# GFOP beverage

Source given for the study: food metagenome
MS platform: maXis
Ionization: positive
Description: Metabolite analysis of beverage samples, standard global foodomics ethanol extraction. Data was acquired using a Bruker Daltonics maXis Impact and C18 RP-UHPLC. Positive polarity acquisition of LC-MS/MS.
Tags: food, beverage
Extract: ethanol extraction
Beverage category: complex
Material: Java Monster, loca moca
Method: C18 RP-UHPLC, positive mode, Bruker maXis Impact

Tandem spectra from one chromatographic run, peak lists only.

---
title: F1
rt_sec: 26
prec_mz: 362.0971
mass: [203.0520, 127.0383, 185.0422, 145.0484, 191.0375, 163.0607, 279.0396, 85.0277, 200.0453, 347.0916, 146.0536, 97.0284, 261.0285, 181.0955]
RelativeIntensity: [100, 54, 30, 29, 25, 20, 20, 12, 12, 11, 10, 9, 9, 9]

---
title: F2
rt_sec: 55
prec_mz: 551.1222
mass: [163.0378, 195.0861, 164.0410, 411.0553, 429.0664, 135.0464, 145.0348, 393.0482]
RelativeIntensity: [100, 13, 13, 10, 9, 6, 5, 5]

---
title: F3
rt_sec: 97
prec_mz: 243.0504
mass: [214.0853, 229.1091, 85.0278, 215.0873, 186.0942, 144.0997, 135.0412, 163.0387, 230.1131, 161.0119]
RelativeIntensity: [100, 56, 50, 15, 11, 8, 7, 7, 6, 5]

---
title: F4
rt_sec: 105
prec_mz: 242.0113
mass: [162.0538, 161.0452, 195.0531, 144.0434, 197.0700, 214.0856, 140.0474, 229.1105, 130.0625, 116.0487, 133.0505, 167.0571, 163.0597, 196.0601]
RelativeIntensity: [100, 39, 31, 26, 19, 14, 14, 12, 10, 9, 9, 9, 9, 8]

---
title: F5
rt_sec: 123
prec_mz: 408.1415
mass: [232.0715, 241.0755, 217.0685, 320.1049, 235.0783, 223.0653, 166.0445, 204.0614, 194.0770, 144.0358, 269.0557, 195.0868, 287.0657, 175.0490]
RelativeIntensity: [100, 94, 90, 30, 21, 20, 19, 16, 14, 14, 12, 12, 12, 11]

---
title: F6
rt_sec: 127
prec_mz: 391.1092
mass: [195.0867, 138.0641, 196.0899, 163.0379, 273.0278, 287.0682]
RelativeIntensity: [100, 13, 13, 8, 4, 3]

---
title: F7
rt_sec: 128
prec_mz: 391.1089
mass: [195.0860, 196.0894, 138.0621, 163.0367, 255.0238, 273.0286, 249.0281, 237.0019, 365.0757]
RelativeIntensity: [100, 15, 14, 8, 5, 5, 4, 4, 4]

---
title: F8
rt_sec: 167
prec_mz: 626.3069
mass: [623.0322, 624.0333, 384.2708, 622.0304, 541.0104, 367.2427, 540.0044, 512.3295, 174.1336, 369.1388, 559.0196, 241.0786, 477.9897, 478.9904]
RelativeIntensity: [100, 30, 19, 10, 9, 6, 6, 5, 5, 4, 4, 4, 4, 4]

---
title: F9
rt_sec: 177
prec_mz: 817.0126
mass: [419.0034, 421.0005, 422.9994, 420.0068, 422.0052, 238.9835, 221.0171, 240.9806]
RelativeIntensity: [100, 84, 23, 14, 11, 8, 8, 4]

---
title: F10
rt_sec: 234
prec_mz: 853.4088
mass: [853.4088, 183.1482, 415.2344, 211.1432, 751.3624, 751.8671, 821.4084, 416.2365, 737.3649, 184.1519, 821.9128, 752.3621, 268.1640, 318.1817]
RelativeIntensity: [100, 84, 42, 40, 16, 12, 10, 10, 9, 9, 9, 8, 8, 8]

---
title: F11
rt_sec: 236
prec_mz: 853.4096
mass: [183.1476, 853.4080, 415.2325, 211.1444, 751.8621, 751.3608, 318.1812, 416.2335, 737.3646, 268.1661, 737.8701, 821.4045, 184.1522, 821.9130]
RelativeIntensity: [100, 88, 44, 44, 16, 15, 14, 11, 11, 11, 11, 10, 10, 9]

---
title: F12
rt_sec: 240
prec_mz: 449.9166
mass: [378.2008, 265.1144, 379.2011, 332.1928, 360.1888, 246.1197, 380.2086, 361.1924, 154.0837, 225.1201, 163.0429, 219.1163, 448.2597, 247.0989]
RelativeIntensity: [100, 24, 19, 18, 11, 10, 7, 6, 6, 6, 5, 5, 5, 5]
